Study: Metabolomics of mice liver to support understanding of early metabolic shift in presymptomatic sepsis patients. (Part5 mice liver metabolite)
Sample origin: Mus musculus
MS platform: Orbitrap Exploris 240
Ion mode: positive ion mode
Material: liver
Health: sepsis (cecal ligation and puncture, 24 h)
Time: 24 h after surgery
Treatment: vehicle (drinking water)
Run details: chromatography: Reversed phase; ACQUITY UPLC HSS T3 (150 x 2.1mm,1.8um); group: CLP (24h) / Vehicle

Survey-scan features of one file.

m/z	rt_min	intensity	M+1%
710.632	9.21	1.7e5	-
267.925	9.21	1.5e5	-
250.178	9.21	1.5e5	-
123.081	9.21	1.1e5	-
709.485	9.23	4.8e5	-
789.258	9.23	4.3e5	-
945.375	9.23	3.5e5	-
746.878	9.23	3.5e5	-
833.982	9.23	3.2e5	-
787.705	9.23	3.0e5	-
709.285	9.24	8.4e5	43
709.135	9.24	7.9e5	-
709.435	9.24	7.5e5	52
746.405	9.24	7.3e5	-
886.416	9.24	6.9e5	-
834.098	9.24	6.8e5	-
675.605	9.24	6.4e5	-
834.510	9.24	5.6e5	-
786.980	9.24	3.7e5	-
834.625	9.24	3.2e5	-
749.558	9.24	2.9e5	-
742.877	9.24	2.7e5	-
708.382	9.24	1.9e5	-
371.315	9.24	1.5e5	-
788.037	9.25	9.7e5	31
746.773	9.25	6.7e5	58
886.166	9.25	6.3e5	71
746.826	9.25	6.0e5	-
787.760	9.25	5.6e5	164
834.039	9.25	5.3e5	-
710.334	9.25	4.1e5	-
784.090	9.25	3.9e5	-
789.371	9.25	3.8e5	-
709.084	9.25	3.7e5	-
945.311	9.25	3.7e5	-
887.664	9.25	2.6e5	-
705.632	9.25	1.7e5	-
115.039	9.25	1.6e5	-
787.926	9.26	1.1e6	-
746.562	9.26	1.0e6	-
834.213	9.26	1.0e6	-
834.393	9.26	8.3e5	-
790.979	9.26	6.7e5	-
886.228	9.26	6.3e5	-
746.351	9.26	5.7e5	-
834.451	9.26	5.2e5	43
675.557	9.26	5.1e5	-
945.443	9.26	4.8e5	-
789.092	9.26	4.8e5	-
834.568	9.26	4.7e5	64
886.291	9.26	4.4e5	-
318.244	9.26	4.4e5	-
886.542	9.26	4.3e5	-
109.101	9.26	4.0e5	-
323.200	9.26	3.7e5	-
788.370	9.26	3.5e5	-
749.348	9.26	3.5e5	-
301.218	9.26	3.3e5	-
415.209	9.26	3.1e5	-
201.185	9.26	3.0e5	-
306.264	9.26	3.0e5	-
503.205	9.26	3.0e5	-
742.981	9.26	2.9e5	-
945.574	9.26	2.9e5	-
372.347	9.26	2.6e5	-
712.080	9.26	2.5e5	-
637.468	9.26	2.5e5	84
790.313	9.26	2.4e5	-
81.070	9.26	2.4e5	-
747.981	9.26	2.3e5	-
837.329	9.26	2.1e5	-
708.529	9.26	2.0e5	105
836.680	9.26	2.0e5	-
746.615	9.27	9.5e5	32
787.815	9.27	8.0e5	-
886.351	9.27	8.0e5	19
746.720	9.27	7.5e5	53
788.261	9.27	7.0e5	-
363.311	9.27	6.7e5	-
788.204	9.27	6.6e5	-
834.157	9.27	6.3e5	-
945.243	9.27	4.3e5	-
310.238	9.27	4.2e5	-
95.085	9.27	4.1e5	-
788.981	9.27	4.0e5	-
675.462	9.27	3.7e5	-
835.508	9.27	3.2e5	-
385.293	9.27	3.0e5	-
745.617	9.27	3.0e5	-
789.312	9.27	2.8e5	-
791.033	9.27	2.7e5	-
742.615	9.27	2.5e5	-
268.227	9.28	1.0e6	-
191.179	9.28	8.3e5	-
886.479	9.28	5.3e5	-
746.299	9.28	4.1e5	-
837.388	9.28	4.0e5	-
886.605	9.28	3.4e5	-
749.504	9.28	3.0e5	-
705.732	9.28	2.7e5	-
233.190	9.30	3.2e5	-
783.979	9.30	2.9e5	-
742.772	9.30	2.5e5	-
749.401	9.31	2.7e5	-
807.130	9.31	1.6e5	-
373.306	9.32	6.6e5	-
214.217	9.34	1.5e5	-
438.379	9.34	1.0e5	-
429.319	9.35	5.7e5	-
531.257	9.35	5.5e5	-
407.337	9.35	2.1e5	-
387.274	9.36	5.7e5	23
746.350	9.37	3.5e5	-
247.227	9.38	5.2e5	-
542.324	9.38	3.0e5	-
390.358	9.39	3.2e5	-
790.980	9.39	1.6e5	-
158.097	9.39	9.2e4	-
397.271	9.40	9.3e5	25
739.606	9.40	3.9e5	-
282.279	9.40	1.5e5	-
115.039	9.40	1.3e5	-
405.285	9.42	8.0e5	23
473.345	9.42	2.4e5	-
402.339	9.42	1.6e5	-
443.241	9.42	1.4e5	-
128.107	9.42	1.1e5	-
271.190	9.43	4.4e5	-
344.226	9.43	3.1e5	-
293.173	9.43	2.6e5	-
288.217	9.43	2.2e5	-
413.251	9.43	1.5e5	-
267.268	9.44	2.2e5	-
165.091	9.44	1.1e5	-
476.307	9.44	9.2e4	-
719.445	9.45	3.2e5	70
364.227	9.45	1.9e5	-
349.181	9.45	1.5e5	-
352.306	9.45	1.4e5	-
300.202	9.45	1.2e5	-
97.065	9.45	9.8e4	-
520.333	9.45	9.2e4	-
697.432	9.46	4.4e5	68
383.304	9.46	2.7e5	-
518.324	9.46	2.3e5	-
393.309	9.46	2.3e5	-
282.883	9.46	1.0e5	-
675.419	9.47	6.5e5	73
115.075	9.47	1.0e5	-
332.860	9.47	9.0e4	-
653.406	9.48	9.0e5	92
601.440	9.48	1.9e5	-
214.217	9.48	1.4e5	-
120.102	9.48	1.1e5	-
517.371	9.48	9.4e4	-
150.027	9.48	8.7e4	-
631.393	9.49	1.0e6	73
615.455	9.49	2.5e5	68
146.974	9.49	9.6e4	-
521.773	9.51	3.1e5	-
704.515	9.51	1.4e5	-
275.258	9.51	9.9e4	-
661.312	9.51	9.6e4	-
258.243	9.52	8.9e5	19
660.489	9.52	2.3e5	-
616.462	9.54	2.6e5	-
787.981	9.54	1.5e5	-
601.941	9.54	1.3e5	-
425.215	9.55	1.0e6	21
107.070	9.55	9.9e5	-
329.160	9.55	7.9e5	20
269.209	9.55	2.9e5	-
572.437	9.55	2.7e5	-
264.253	9.55	2.5e5	-
361.222	9.55	2.1e5	-
85.101	9.55	1.1e5	-
528.411	9.56	3.5e5	-
280.225	9.56	2.7e5	-
491.308	9.56	1.3e5	-
115.037	9.56	1.2e5	-
484.384	9.57	3.7e5	-
433.776	9.57	2.7e5	58
680.425	9.58	8.3e5	36
600.468	9.58	6.3e5	30
396.332	9.58	4.7e5	-
308.279	9.58	4.4e5	-
440.358	9.58	4.2e5	-
352.306	9.58	4.1e5	-
335.279	9.58	3.8e5	-
746.509	9.58	1.5e5	-
279.232	9.58	1.3e5	-
284.331	9.59	5.5e5	19
408.253	9.59	2.1e5	-
579.426	9.59	1.4e5	96
936.568	9.60	5.4e5	53
258.215	9.60	1.0e5	-
330.337	9.61	6.6e5	23
724.452	9.61	4.5e5	46
341.172	9.61	2.4e5	-
644.494	9.61	2.3e5	-
275.258	9.61	9.3e4	-
235.206	9.61	9.0e4	-
455.288	9.62	1.1e6	64
892.542	9.62	7.9e5	49
250.178	9.62	2.2e5	-
320.243	9.62	2.0e5	-
298.274	9.62	1.7e5	-
280.263	9.62	1.1e5	-
105.070	9.62	9.5e4	-
179.107	9.63	9.5e4	-
150.027	9.63	9.5e4	-
688.521	9.63	9.0e4	-
433.274	9.64	4.5e5	-
387.274	9.64	2.2e5	-
298.347	9.64	1.4e5	-
768.476	9.64	1.4e5	-
443.241	9.64	1.2e5	-
97.065	9.66	1.1e5	-
485.811	9.67	9.5e5	-
405.285	9.67	8.5e5	29
318.264	9.67	6.3e5	-
375.290	9.67	4.3e5	-
503.822	9.67	4.1e5	-
121.101	9.67	1.3e5	-
129.055	9.67	9.4e4	-
231.159	9.68	8.2e5	-
397.304	9.68	4.4e5	36
540.332	9.68	3.8e5	-
325.178	9.68	2.8e5	-
227.164	9.68	2.4e5	-
139.112	9.68	2.0e5	-
593.944	9.68	1.8e5	-
557.413	9.68	1.8e5	-
332.279	9.68	1.3e5	-
497.309	9.68	1.0e5	-
199.133	9.69	2.0e5	-
273.185	9.69	1.2e5	-
420.319	9.69	1.1e5	-
701.409	9.69	1.0e5	-
557.348	9.69	9.7e4	-
672.411	9.70	1.0e6	45
452.280	9.70	2.1e5	-
441.330	9.70	1.7e5	-
628.384	9.72	7.5e5	43
584.358	9.72	5.2e5	45
593.442	9.72	2.5e5	-
579.361	9.72	1.1e5	-
175.090	9.72	9.0e4	-
394.330	9.73	2.8e5	-
177.112	9.73	2.1e5	-
70.073	9.73	9.3e4	-
491.309	9.73	9.0e4	-
372.347	9.74	3.7e5	36
496.306	9.74	2.5e5	-
541.335	9.74	1.5e5	-
203.081	9.74	1.2e5	-
72.044	9.74	8.9e4	-
444.362	9.75	4.2e5	23
449.318	9.75	1.6e5	-
277.180	9.75	8.8e4	-
343.296	9.78	2.2e5	-
481.817	9.78	9.1e4	-
84.044	9.79	9.7e4	-
406.121	9.81	2.1e5	-
227.201	9.82	2.8e5	-
571.931	9.82	1.6e5	48
209.190	9.82	1.5e5	-
535.400	9.82	1.2e5	62
244.227	9.82	1.0e5	-
86.060	9.82	9.3e4	-
299.222	9.84	1.3e5	-
383.141	9.85	1.9e5	-
240.232	9.85	1.2e5	-
471.796	9.86	7.7e5	-
470.812	9.86	6.7e5	-
294.920	9.86	5.4e5	-
507.793	9.86	3.4e5	-
521.773	9.86	3.1e5	-
214.216	9.86	2.0e5	-
848.515	9.86	9.1e4	-
242.248	9.86	9.0e4	-
535.335	9.87	1.3e5	-
189.112	9.87	1.2e5	-
301.237	9.89	1.5e5	-
513.387	9.89	1.0e5	-
343.332	9.90	7.5e5	21
571.429	9.90	2.5e5	35
782.569	9.90	1.0e5	-
143.070	9.90	9.1e4	-
438.379	9.90	8.7e4	-
289.237	9.91	1.6e5	-
311.219	9.91	1.3e5	-
355.246	9.92	1.1e5	-
253.216	9.93	2.0e5	-
424.363	9.93	8.9e4	-
193.143	9.93	8.6e4	-
276.290	9.94	1.7e5	-
127.112	9.94	1.4e5	-
412.378	9.94	1.2e5	-
256.300	9.94	8.7e4	-
285.242	9.95	3.1e5	-
329.211	9.95	1.7e5	-
243.195	9.95	1.5e5	-
356.352	9.95	1.5e5	-
614.448	9.95	1.3e5	-
615.454	9.95	9.6e4	-
701.410	9.95	9.4e4	-
570.421	9.96	1.5e5	-
590.322	9.96	1.5e5	-
526.395	9.97	1.6e5	-
237.221	9.97	1.1e5	-
371.101	9.98	4.3e5	-
480.157	9.98	3.4e5	40
503.822	9.98	3.4e5	-
297.082	9.98	2.7e5	-
445.120	9.98	2.6e5	37
223.064	9.98	2.4e5	-
471.796	9.98	1.9e5	-
167.055	9.98	1.9e5	-
483.816	9.98	1.5e5	-
482.369	9.98	1.4e5	-
557.348	10.01	9.9e4	-
491.374	10.01	9.7e4	-
134.959	10.01	9.4e4	-
358.241	10.02	1.6e5	-
359.243	10.02	1.0e5	-
253.180	10.02	9.2e4	-
566.322	10.03	1.8e5	-
114.066	10.03	9.4e4	-
542.321	10.04	5.0e5	-
549.416	10.04	2.0e5	-
367.251	10.04	1.9e5	-
400.342	10.04	1.7e5	-
348.274	10.04	9.4e4	-
294.240	10.05	3.3e5	-
353.230	10.05	3.3e5	-
258.214	10.05	8.7e4	-
221.117	10.06	9.0e4	-
549.918	10.08	1.4e5	-
364.834	10.13	9.7e4	-
360.362	10.14	2.1e5	-
321.240	10.14	1.4e5	-
309.240	10.14	1.1e5	-
228.232	10.15	9.9e5	16
250.214	10.15	1.6e5	-
300.262	10.15	1.5e5	-
114.066	10.16	8.9e4	-
225.185	10.18	9.6e4	-
299.258	10.19	6.6e5	-
313.274	10.20	4.6e5	22
387.322	10.22	1.1e5	-
701.409	10.24	1.4e5	-
320.316	10.25	2.2e5	-
527.403	10.25	2.0e5	42
303.289	10.25	1.5e5	-
261.242	10.26	6.1e5	-
454.374	10.26	1.1e5	-
253.180	10.26	8.8e4	-
568.340	10.27	1.7e5	-
363.172	10.28	8.2e5	20
385.154	10.28	4.0e5	-
394.214	10.28	1.4e5	-
305.269	10.28	1.3e5	-
311.295	10.28	1.3e5	-
326.269	10.28	1.3e5	-
135.080	10.28	8.9e4	-
283.263	10.29	3.9e5	-
590.426	10.29	8.7e4	-
281.210	10.30	1.0e5	-
129.055	10.30	9.8e4	-
325.235	10.31	1.5e5	-
399.272	10.34	1.2e5	-
546.400	10.34	9.7e4	-
512.795	10.34	8.7e4	-
544.341	10.35	1.6e5	-
70.065	10.36	9.0e4	-
579.362	10.36	8.9e4	-
370.295	10.37	2.1e5	-
249.206	10.37	8.9e4	-
414.321	10.37	8.9e4	-
223.169	10.38	9.2e4	-
127.112	10.39	1.2e5	-
520.339	10.40	3.5e5	-
570.356	10.40	8.7e4	-
321.240	10.42	9.9e4	-
297.279	10.42	8.7e4	-
364.342	10.44	4.6e5	23
471.236	10.44	4.1e5	23
444.299	10.44	3.3e5	-
449.254	10.44	2.6e5	-
487.210	10.44	1.7e5	-
441.330	10.44	1.5e5	-
347.316	10.44	1.4e5	-
323.916	10.44	9.9e4	-
371.101	10.47	4.4e5	31
403.127	10.47	9.6e4	-
565.855	10.47	9.0e4	-
776.573	10.49	1.4e5	-
228.232	10.50	4.3e5	-
415.211	10.50	9.0e4	-
